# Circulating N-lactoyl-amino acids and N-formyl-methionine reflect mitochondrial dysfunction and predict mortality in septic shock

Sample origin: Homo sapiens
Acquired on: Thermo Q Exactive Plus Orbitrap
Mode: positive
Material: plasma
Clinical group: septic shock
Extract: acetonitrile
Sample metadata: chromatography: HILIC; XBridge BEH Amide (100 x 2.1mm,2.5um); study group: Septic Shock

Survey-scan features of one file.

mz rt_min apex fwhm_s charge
878.961 6.24 1.2e6 10 1
526.988 6.26 6.9e6 9 1
731.995 6.26 2.6e6 8 -
632.952 6.26 2.3e6 17 1
104.989 6.26 2.1e6 6 -
755.956 6.26 1.9e6 11 1
599.015 6.26 1.4e6 9 -
463.016 6.30 5.9e6 5 1
545.019 6.30 3.8e6 5 1
627.021 6.30 2.4e6 5 1
709.025 6.30 1.4e6 5 1
359.031 6.32 1.9e7 6 1
381.013 6.32 1.2e7 5 1
421.005 6.32 3.2e6 6 1
464.995 6.32 1.4e6 6 1
503.008 6.32 1.4e6 5 -
315.067 6.34 3.0e7 6 1
337.049 6.34 2.5e7 6 1
365.105 6.34 1.0e7 5 1
178.059 6.34 6.3e6 8 -
203.052 6.34 5.4e6 5 1
234.918 6.34 2.6e6 11 -
168.946 6.34 2.1e6 10 -
377.145 6.36 3.7e6 10 -
86.096 6.36 1.4e6 13 -
170.092 6.38 3.5e6 5 -
156.077 6.42 1.3e7 10 1
110.071 6.42 2.5e6 10 1
162.112 6.42 2.4e6 20 1
102.091 6.42 1.7e6 20 1
164.920 6.50 2.8e6 7 -
235.092 6.52 1.6e7 7 1
142.939 6.52 7.0e6 7 -
249.108 6.52 3.3e6 7 1
276.119 6.52 1.9e6 6 1
372.190 6.52 1.4e6 11 -
171.169 6.52 1.2e6 20 -
382.837 6.52 1.2e6 7 -
293.098 6.54 1.1e8 5 1
262.888 6.54 3.7e6 7 -
160.060 6.54 2.2e6 6 -
132.077 6.54 1.8e6 17 1
229.118 6.58 2.7e7 7 1
147.076 6.58 3.8e6 11 -
130.050 6.58 3.2e6 11 1
143.118 6.58 2.9e6 10 1
118.086 6.60 1.3e6 18 -
156.077 6.62 1.2e7 5 1
170.092 6.62 4.0e6 6 1
110.071 6.62 2.2e6 5 1
337.061 6.64 1.9e6 4 -
315.080 6.66 2.2e8 14 1
235.092 6.66 1.6e7 10 1
189.087 6.66 1.4e7 7 1
187.071 6.66 3.6e6 5 1
131.081 6.66 2.7e6 6 -
129.066 6.66 1.4e6 7 -
102.055 6.68 2.4e6 5 1
293.098 6.70 1.2e9 7 1
160.060 6.70 2.4e7 7 1
623.135 6.70 2.1e7 6 1
132.065 6.70 9.2e6 7 1
247.092 6.70 5.3e6 8 1
953.172 6.70 1.6e6 6 1
114.055 6.70 1.3e6 7 -
645.117 6.70 1.3e6 9 1
331.045 6.72 2.5e8 7 1
661.082 6.72 2.5e7 6 1
372.071 6.72 1.7e7 7 1
496.063 6.72 1.0e7 5 1
335.037 6.72 4.9e6 7 -
391.065 6.72 3.8e6 7 1
496.565 6.72 2.7e6 6 2
186.539 6.72 1.5e6 7 -
991.119 6.72 1.3e6 6 1
353.026 6.74 7.1e6 9 1
282.058 6.87 1.8e6 8 1
147.076 6.89 1.7e6 42 1
170.092 6.91 2.3e6 28 1
130.050 6.91 1.4e6 42 -
337.172 6.93 8.3e6 6 1
343.192 6.93 4.1e6 6 1
295.150 6.95 1.2e7 9 1
301.170 6.95 5.9e6 9 1
156.077 7.04 6.7e6 21 1
309.166 7.04 5.6e6 6 1
247.140 7.04 3.6e6 7 1
315.186 7.04 2.7e6 6 1
241.031 7.06 3.0e7 11 1
263.013 7.06 8.6e6 10 1
278.987 7.08 3.7e6 10 1
118.086 7.12 1.4e6 189 1
233.150 7.14 3.5e6 8 1
209.095 7.14 1.6e6 14 1
196.010 7.20 1.9e6 16 1
203.150 7.55 3.8e7 12 1
128.954 7.57 1.3e6 51 -
156.077 7.65 2.4e6 21 -
188.139 7.79 2.5e6 11 1
174.124 7.85 2.6e6 12 -
133.097 7.96 6.5e6 5 -
205.155 8.04 2.6e6 14 1
197.101 8.04 1.3e6 11 1
175.119 8.06 1.1e8 15 1
130.097 8.06 4.0e6 12 1
127.098 8.06 2.1e6 10 1
176.116 8.06 1.7e6 15 1
84.081 8.09 1.4e6 4 -
246.181 8.11 1.7e6 9 1
133.097 8.15 1.9e7 26 1
116.071 8.17 1.9e7 27 1
161.128 8.17 1.8e7 12 1
115.087 8.17 4.7e6 27 -
84.081 8.17 4.3e6 12 1
102.091 8.17 1.7e6 16 1
189.160 8.19 2.4e7 10 1
147.113 8.19 2.3e7 14 1
130.086 8.19 1.3e7 14 1
191.139 8.19 2.6e6 14 1
169.095 8.19 1.9e6 15 1
148.116 8.19 1.5e6 14 1
191.076 8.19 1.3e6 15 1
175.144 8.55 3.3e7 13 1
346.009 9.13 1.9e6 63 1
315.080 9.32 6.5e6 103 1
116.071 9.95 1.6e6 53 -
118.086 10.37 1.3e6 74 -
256.300 14.74 3.9e6 10 1
130.159 15.08 2.4e6 7 1
83.060 15.46 7.6e6 5 -
101.071 15.46 4.0e6 4 -
107.060 15.46 2.2e6 4 -
101.035 15.46 1.7e6 4 -
85.076 15.48 3.2e6 4 -
